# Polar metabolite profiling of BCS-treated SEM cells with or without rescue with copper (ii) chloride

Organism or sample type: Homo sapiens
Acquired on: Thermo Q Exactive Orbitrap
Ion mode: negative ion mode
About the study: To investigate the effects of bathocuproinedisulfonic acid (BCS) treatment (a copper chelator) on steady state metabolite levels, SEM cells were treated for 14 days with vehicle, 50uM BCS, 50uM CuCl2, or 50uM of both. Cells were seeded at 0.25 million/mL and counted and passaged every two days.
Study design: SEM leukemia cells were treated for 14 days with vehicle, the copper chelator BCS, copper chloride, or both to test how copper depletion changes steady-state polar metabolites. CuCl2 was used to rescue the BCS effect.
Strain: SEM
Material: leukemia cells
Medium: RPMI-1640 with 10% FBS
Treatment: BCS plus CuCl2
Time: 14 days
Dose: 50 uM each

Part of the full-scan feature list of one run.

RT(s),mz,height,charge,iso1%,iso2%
434,321.046,2.8e5,-,-,-
434,313.057,2.7e5,-,-,-
434,237.062,2.7e5,-,-,-
434,303.072,2.6e5,-,-,-
434,401.073,2.6e5,-,-,-
434,130.040,2.6e5,-,-,-
434,153.019,2.5e5,-,-,-
434,331.012,2.5e5,-,-,-
434,135.045,2.4e5,-,-,-
434,183.030,2.4e5,-,-,-
434,347.063,2.3e5,-,-,-
434,556.983,2.3e5,1,53,-
434,349.078,2.1e5,-,-,-
434,373.078,2.0e5,-,-,-
434,141.019,1.9e5,-,-,-
434,265.057,1.9e5,-,-,-
434,433.062,1.8e5,-,-,-
434,239.020,1.7e5,-,-,-
434,211.025,1.6e5,-,-,-
434,354.961,1.5e5,-,-,-
434,157.051,1.5e5,-,-,-
434,586.992,1.5e5,-,-,-
434,267.051,1.5e5,-,-,-
434,333.047,1.5e5,-,-,-
434,201.113,1.5e5,-,-,-
434,503.104,1.4e5,-,-,-
434,373.021,1.4e5,-,-,-
434,345.046,1.4e5,-,-,-
434,375.057,1.4e5,-,-,-
434,318.738,1.4e5,-,-,-
434,435.078,1.4e5,-,-,-
434,407.084,1.4e5,-,-,-
434,315.036,1.4e5,-,-,-
434,109.066,1.3e5,-,-,-
434,353.053,1.2e5,-,-,-
434,255.051,1.2e5,-,-,-
434,279.073,1.1e5,-,-,-
434,413.053,1.1e5,-,-,-
434,383.062,1.0e5,-,-,-
435,321.018,2.0e5,-,-,-
435,309.083,1.5e5,-,-,-
435,501.089,1.5e5,-,-,-
436,233.030,1.9e6,1,12,-
436,259.046,1.8e6,1,12,-
436,191.020,1.7e6,-,-,-
436,152.996,7.5e5,-,-,-
436,153.056,4.6e5,-,-,-
436,175.025,3.7e5,-,-,-
436,437.034,3.2e5,-,-,-
436,167.035,3.1e5,-,-,-
436,505.060,3.0e5,-,-,-
436,151.026,2.7e5,-,-,-
436,259.130,2.6e5,-,-,-
436,405.068,2.0e5,-,-,-
436,248.021,1.9e5,-,-,-
436,109.029,1.9e5,-,-,-
436,458.979,1.5e5,-,-,-
436,253.036,1.5e5,-,-,-
436,275.980,1.4e5,-,-,-
436,167.994,1.1e5,-,-,-
436,421.062,1.1e5,-,-,-
436,168.984,1.1e5,-,-,-
436,452.123,1.1e5,-,-,-
437,126.905,1.7e6,-,-,-
437,296.476,7.5e5,2,30,-
437,274.481,6.7e5,-,-,-
437,187.098,5.6e5,-,-,-
437,219.051,5.5e5,-,-,-
437,331.068,4.0e5,1,17,-
437,243.023,2.9e5,-,-,-
437,316.740,2.4e5,-,-,-
437,159.030,1.7e5,-,-,-
437,237.487,1.7e5,-,-,-
437,507.035,1.4e5,-,-,-
437,361.042,1.2e5,-,-,-
437,393.068,1.1e5,-,-,-
437,274.057,1.0e5,-,-,-
438,387.821,3.4e5,-,-,-
438,252.486,2.0e5,-,-,-
438,263.018,1.7e5,-,-,-
439,120.070,1.5e6,-,-,-
439,303.036,9.6e5,-,-,-
439,298.003,5.7e5,1,16,-
439,135.945,4.5e5,-,-,-
439,369.003,2.2e5,1,31,-
439,389.819,2.1e5,-,-,-
439,283.046,2.1e5,-,-,-
439,113.024,1.9e5,-,-,-
439,137.941,1.9e5,-,-,-
439,239.060,1.9e5,-,-,-
439,98.025,1.7e5,-,-,-
439,106.996,1.6e5,-,-,-
439,812.924,1.4e5,-,-,-
439,658.991,1.3e5,-,-,-
439,157.014,1.1e5,-,-,-
439,201.982,1.0e5,-,-,-
439,382.984,9.7e4,-,-,-
439,327.036,9.5e4,-,-,-
439,250.145,9.4e4,-,-,-
440,267.028,2.6e5,-,-,-
440,121.029,1.4e6,-,-,-
440,139.999,3.9e5,-,-,-
440,195.030,2.3e5,-,-,-
440,338.015,1.8e5,-,-,-
440,372.972,1.3e5,-,-,-
440,369.047,1.2e5,-,-,-
440,394.755,1.2e5,-,-,-
440,418.068,1.0e5,-,-,-
440,244.024,9.8e4,-,-,-
440,321.985,9.5e4,-,-,-
441,419.064,3.1e5,1,29,-
441,395.172,1.1e5,-,-,-
442,245.039,8.9e5,1,14,8
442,101.061,4.3e5,-,-,-
442,229.987,4.1e5,-,-,-
442,625.952,3.4e5,-,-,-
442,295.046,3.0e5,-,-,-
442,261.042,2.6e5,-,-,-
442,305.034,2.0e5,-,-,-
442,420.003,1.9e5,-,-,-
442,355.001,1.8e5,-,-,-
442,321.064,1.3e5,-,-,-
442,407.063,1.2e5,-,-,-
442,96.009,1.0e5,-,-,-
442,261.980,9.5e4,-,-,-
443,183.000,6.0e5,-,-,-
443,151.061,5.9e5,-,-,-
443,394.938,3.1e5,-,-,-
443,189.021,2.3e5,-,-,-
443,395.000,1.5e5,-,-,-
443,199.098,1.2e5,-,-,-
443,226.036,1.1e5,-,-,-
443,273.976,1.0e5,-,-,-
443,287.022,9.7e4,-,-,-
443,267.530,9.5e4,-,-,-
445,253.002,1.7e6,1,3,-
445,265.074,6.2e5,1,4,-
445,277.037,6.2e5,-,-,-
445,286.920,4.6e5,-,-,-
445,458.903,4.4e5,-,-,-
445,330.980,4.4e5,1,12,-
445,353.007,4.2e5,-,-,-
445,107.024,3.5e5,-,-,-
445,243.032,3.1e5,-,-,-
445,105.023,2.9e5,-,-,-
445,791.945,2.9e5,-,-,-
445,460.901,2.6e5,-,-,-
445,297.009,2.6e5,-,-,-
445,288.917,2.6e5,-,-,-
445,249.042,2.0e5,-,-,-
445,375.075,1.8e5,-,-,-
445,291.053,1.8e5,-,-,-
445,285.974,1.8e5,-,-,-
445,136.040,1.4e5,-,-,-
445,276.041,1.4e5,-,-,-
445,146.976,1.2e5,-,-,-
445,221.155,1.2e5,-,-,-
445,72.993,1.1e5,-,-,-
445,323.080,1.1e5,-,-,-
445,103.040,1.1e5,-,-,-
446,304.981,2.8e5,-,-,-
446,264.077,1.5e5,-,-,-
446,232.051,1.9e6,-,-,-
446,106.023,1.2e6,-,-,-
446,208.993,8.7e5,-,-,-
446,105.023,3.0e5,-,-,-
446,131.015,2.4e5,-,-,-
446,105.048,2.1e5,-,-,-
446,207.997,2.1e5,-,-,-
446,444.973,1.8e5,-,-,-
446,263.058,1.7e5,-,-,-
446,626.955,1.5e5,-,-,-
446,170.008,1.5e5,-,-,-
446,428.934,1.3e5,-,-,-
446,122.007,1.3e5,-,-,-
446,122.033,1.3e5,-,-,-
448,120.999,4.9e5,-,-,-
448,223.009,1.7e5,-,-,-
448,394.759,1.2e5,-,-,-
449,286.970,4.0e5,1,12,-
449,91.022,1.8e6,-,-,-
449,164.989,5.4e5,-,-,-
449,142.999,4.5e5,-,-,-
449,76.012,2.5e5,-,-,-
449,214.036,2.3e5,-,-,-
449,792.940,1.7e5,-,-,-
449,352.971,1.5e5,-,-,-
449,169.098,1.5e5,-,-,-
449,183.988,1.2e5,-,-,-
450,235.170,1.5e5,-,-,-
450,149.046,3.4e5,-,-,-
450,356.999,3.2e5,-,-,-
450,146.025,1.2e5,-,-,-
450,118.005,1.1e5,-,-,-
450,152.035,1.0e5,-,-,-
452,293.176,1.0e6,-,-,-
452,227.020,5.3e5,1,12,-
452,272.041,3.0e5,1,8,-
452,394.987,2.6e5,-,-,-
452,566.967,2.3e5,1,40,20
